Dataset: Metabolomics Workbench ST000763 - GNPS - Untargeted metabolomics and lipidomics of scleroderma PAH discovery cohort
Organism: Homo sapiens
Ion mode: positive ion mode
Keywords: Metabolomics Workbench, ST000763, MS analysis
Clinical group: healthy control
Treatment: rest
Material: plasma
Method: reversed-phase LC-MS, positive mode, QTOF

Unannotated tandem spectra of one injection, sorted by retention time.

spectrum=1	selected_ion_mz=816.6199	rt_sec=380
#mz  relative abundance
184.073  19
758.568  100

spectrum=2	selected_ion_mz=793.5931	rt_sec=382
#mz  relative abundance
184.073  26
185.077  4
784.583  62
785.586  55
793.590  100

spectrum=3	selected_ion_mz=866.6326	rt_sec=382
#mz  relative abundance
184.072  10
808.583  100
866.626  29

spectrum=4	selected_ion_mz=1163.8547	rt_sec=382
#mz  relative abundance
184.076  10
758.573  50
759.568  27
760.561  5
784.581  100
785.587  52
809.587  4
1163.864  9

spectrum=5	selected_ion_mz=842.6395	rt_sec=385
#mz  relative abundance
184.073  13
784.582  100
842.630  25

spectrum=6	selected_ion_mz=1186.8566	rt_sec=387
#mz  relative abundance
184.075  8
780.553  10
784.583  35
785.571  12
804.558  7
806.565  36
807.571  12
808.579  16
809.597  7
1186.849  100

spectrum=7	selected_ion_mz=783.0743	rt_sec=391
#mz  relative abundance
184.073  100
780.546  4
781.547  5

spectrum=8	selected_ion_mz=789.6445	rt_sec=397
#mz  relative abundance
184.073  100
185.077  6
437.315  14
604.536  7
606.490  7
730.483  33
731.594  20
768.586  9
771.636  11
772.579  10

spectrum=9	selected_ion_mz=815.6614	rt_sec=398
#mz  relative abundance
184.073  28
185.078  1
630.551  2
632.510  4
742.570  2
755.497  2
756.499  16
757.618  15
797.644  3
815.657  100

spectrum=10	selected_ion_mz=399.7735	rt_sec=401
#mz  relative abundance
295.193  15
321.210  100
399.769  35

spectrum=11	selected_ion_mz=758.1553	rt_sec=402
#mz  relative abundance
184.073  100

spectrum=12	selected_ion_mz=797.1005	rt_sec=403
#mz  relative abundance
184.073  100
185.076  23
186.078  9
760.578  4

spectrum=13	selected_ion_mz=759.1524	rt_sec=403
#mz  relative abundance
184.073  100
185.077  11

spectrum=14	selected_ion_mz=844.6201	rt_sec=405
#mz  relative abundance
184.073  18
761.587  10
786.600  38
835.600  3
836.606  3
844.620  100

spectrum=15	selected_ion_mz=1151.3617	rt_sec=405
#mz  relative abundance
184.070  9
599.506  8
723.472  6
758.583  5
760.582  100
761.568  5
761.610  5
782.570  99
783.579  16
1151.358  96

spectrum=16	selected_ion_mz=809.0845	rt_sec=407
#mz  relative abundance
184.073  100
603.535  7
625.511  22
749.509  26
750.510  7
760.574  20
761.586  16
782.567  22
783.573  16
809.075  23

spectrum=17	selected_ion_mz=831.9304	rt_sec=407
#mz  relative abundance
184.073  100
185.078  12
648.567  31
744.591  39
772.563  39
773.602  13
810.598  96
811.599  100
812.589  13
812.614  18

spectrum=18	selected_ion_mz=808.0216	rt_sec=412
#mz  relative abundance
184.073  45
185.077  5
749.516  4
786.599  66
787.597  100
788.607  40

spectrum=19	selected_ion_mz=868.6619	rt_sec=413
#mz  relative abundance
184.073  11
810.600  100

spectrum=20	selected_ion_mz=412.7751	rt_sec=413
#mz  relative abundance
319.196  100
323.221  7
412.778  35

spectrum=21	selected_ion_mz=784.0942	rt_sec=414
#mz  relative abundance
184.073  100
185.077  5

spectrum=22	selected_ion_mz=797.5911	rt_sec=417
#mz  relative abundance
184.073  100
185.076  9
625.516  6
749.509  8
786.598  61

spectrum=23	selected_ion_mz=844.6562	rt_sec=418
#mz  relative abundance
184.073  11
786.598  100
844.646  26

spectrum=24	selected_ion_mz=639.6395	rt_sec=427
#mz  relative abundance
88.114  36
264.267  29
504.512  6
516.516  8
534.526  70
540.510  4
540.531  4
552.535  39
622.321  9
639.636  100

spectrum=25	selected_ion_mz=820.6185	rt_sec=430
#mz  relative abundance
184.073  19
762.600  21
820.620  100

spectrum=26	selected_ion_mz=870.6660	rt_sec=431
#mz  relative abundance
184.073  18
812.615  100

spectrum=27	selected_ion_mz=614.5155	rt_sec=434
#mz  relative abundance
83.090  2
100.113  26
224.946  3
281.019  2
295.032  3
549.319  3
563.334  6
579.360  3
579.385  5
614.516  100

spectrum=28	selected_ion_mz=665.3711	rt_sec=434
#mz  relative abundance
159.078  8
215.142  13
271.201  8
297.123  7
361.096  9
511.195  10
567.262  58
605.314  36
623.324  100
665.372  43

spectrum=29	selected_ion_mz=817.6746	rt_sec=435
#mz  relative abundance
184.072  13
634.613  3
655.610  2
758.592  2
759.570  4
759.635  13
761.567  2
761.596  3
811.663  3
817.662  100

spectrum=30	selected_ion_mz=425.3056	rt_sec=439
#mz  relative abundance
86.098  2
162.946  11
184.073  2
222.018  4
262.252  7
264.267  4
324.199  1
407.249  1
416.301  15
425.311  100

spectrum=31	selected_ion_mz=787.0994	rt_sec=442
#mz  relative abundance
184.073  100
185.076  9

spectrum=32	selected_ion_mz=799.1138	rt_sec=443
#mz  relative abundance
184.073  100
185.075  6
785.584  5
786.601  10
786.653  5
787.607  14
788.618  24
789.617  15
790.616  6
799.105  44

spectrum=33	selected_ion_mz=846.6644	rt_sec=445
#mz  relative abundance
184.073  15
788.614  100

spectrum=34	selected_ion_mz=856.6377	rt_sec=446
#mz  relative abundance
184.073  12
796.638  1
797.522  1
797.626  1
798.630  13
856.640  100

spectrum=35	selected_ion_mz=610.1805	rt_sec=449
#mz  relative abundance
221.083  8
266.999  7
281.049  8
311.257  8
313.272  7
337.273  6
339.289  8
355.069  39
575.500  22
610.182  100

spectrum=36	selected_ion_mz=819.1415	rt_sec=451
#mz  relative abundance
184.072  64
579.508  13
635.536  15
656.617  24
759.524  35
760.584  100
760.613  15
763.578  14
800.637  25
815.640  31

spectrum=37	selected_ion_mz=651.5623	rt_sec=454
#mz  relative abundance
59.062  16
264.267  23
282.278  2
516.517  18
534.523  39
552.525  21
563.399  5
633.573  11
633.623  11
651.572  100

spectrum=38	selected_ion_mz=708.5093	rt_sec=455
#mz  relative abundance
439.204  3
495.266  14
551.330  19
607.389  30
663.453  59
667.242  8
708.510  100

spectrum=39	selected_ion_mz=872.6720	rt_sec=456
#mz  relative abundance
184.073  26
813.573  6
814.629  100

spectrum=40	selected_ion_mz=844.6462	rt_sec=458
#mz  relative abundance
184.073  11
785.538  6
786.597  100

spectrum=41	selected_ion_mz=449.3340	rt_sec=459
#mz  relative abundance
59.064  43
162.946  17
222.019  9
262.247  4
350.353  10
392.313  5
410.298  17
419.312  100
419.818  12
449.333  59

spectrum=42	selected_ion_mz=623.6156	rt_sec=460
#mz  relative abundance
59.060  3
59.066  7
623.618  100

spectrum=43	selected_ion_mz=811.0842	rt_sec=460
#mz  relative abundance
184.072  23
626.586  13
627.583  66
750.566  8
751.575  100
808.054  5

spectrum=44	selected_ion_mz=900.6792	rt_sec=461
#mz  relative abundance
184.073  13
602.359  1
813.680  32
842.647  3
900.678  100

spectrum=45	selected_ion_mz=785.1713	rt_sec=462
#mz  relative abundance
125.003  8
184.071  100
782.569  7

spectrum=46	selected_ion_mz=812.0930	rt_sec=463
#mz  relative abundance
184.073  91
626.583  20
750.579  25
751.578  23
752.579  26
776.595  24
777.598  20
787.667  69
788.670  60
809.651  100

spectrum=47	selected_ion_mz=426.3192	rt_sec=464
#mz  relative abundance
86.098  2
100.114  3
162.946  13
184.073  2
222.017  4
264.269  10
396.775  2
404.326  2
417.315  15
426.319  100

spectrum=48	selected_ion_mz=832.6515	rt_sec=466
#mz  relative abundance
184.073  9
612.607  2
630.619  2
649.520  2
670.627  2
691.598  5
773.513  2
774.635  42
803.122  3
832.657  100

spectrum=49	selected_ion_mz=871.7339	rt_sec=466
#mz  relative abundance
184.073  15
813.683  100
871.730  17

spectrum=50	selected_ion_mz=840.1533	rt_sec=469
#mz  relative abundance
184.072  100
782.569  6
840.144  88

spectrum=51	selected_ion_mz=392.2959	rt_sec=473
#mz  relative abundance
149.023  100
150.026  48
167.033  14
168.037  7
280.162  8

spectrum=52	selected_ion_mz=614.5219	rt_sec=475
#mz  relative abundance
100.112  7
313.274  7
314.278  14
315.279  10
339.288  6
340.292  14
341.294  12
579.523  100
597.538  7
614.515  29

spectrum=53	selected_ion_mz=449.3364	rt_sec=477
#mz  relative abundance
59.063  76
59.085  5
127.089  4
306.112  4
350.345  16
366.204  6
419.335  8
420.317  12
428.808  6
449.340  100

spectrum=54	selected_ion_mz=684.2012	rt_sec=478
#mz  relative abundance
147.064  2
207.031  3
221.083  5
266.997  2
281.051  3
341.017  18
355.068  12
400.983  2
429.088  27
684.200  100

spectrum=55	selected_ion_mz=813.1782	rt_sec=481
#mz  relative abundance
184.072  100
640.596  7
641.603  6
764.593  12
765.594  14
795.672  4
801.679  59
802.681  53

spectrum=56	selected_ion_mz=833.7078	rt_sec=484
#mz  relative abundance
184.073  14
650.588  2
652.652  1
653.649  2
669.654  2
670.661  3
671.662  5
774.574  5
775.641  2
833.700  100

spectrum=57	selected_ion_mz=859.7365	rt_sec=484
#mz  relative abundance
184.073  18
801.681  100
859.733  41

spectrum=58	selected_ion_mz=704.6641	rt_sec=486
#mz  relative abundance
59.062  8
184.073  15
185.075  1
185.087  1
370.352  1
628.601  4
702.331  1
704.664  100

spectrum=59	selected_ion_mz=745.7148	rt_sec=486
#mz  relative abundance
184.074  9
262.255  9
264.267  9
610.592  7
628.599  100
646.612  35
745.713  29

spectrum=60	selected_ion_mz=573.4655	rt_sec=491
#mz  relative abundance
59.063  29
515.261  8
573.465  100
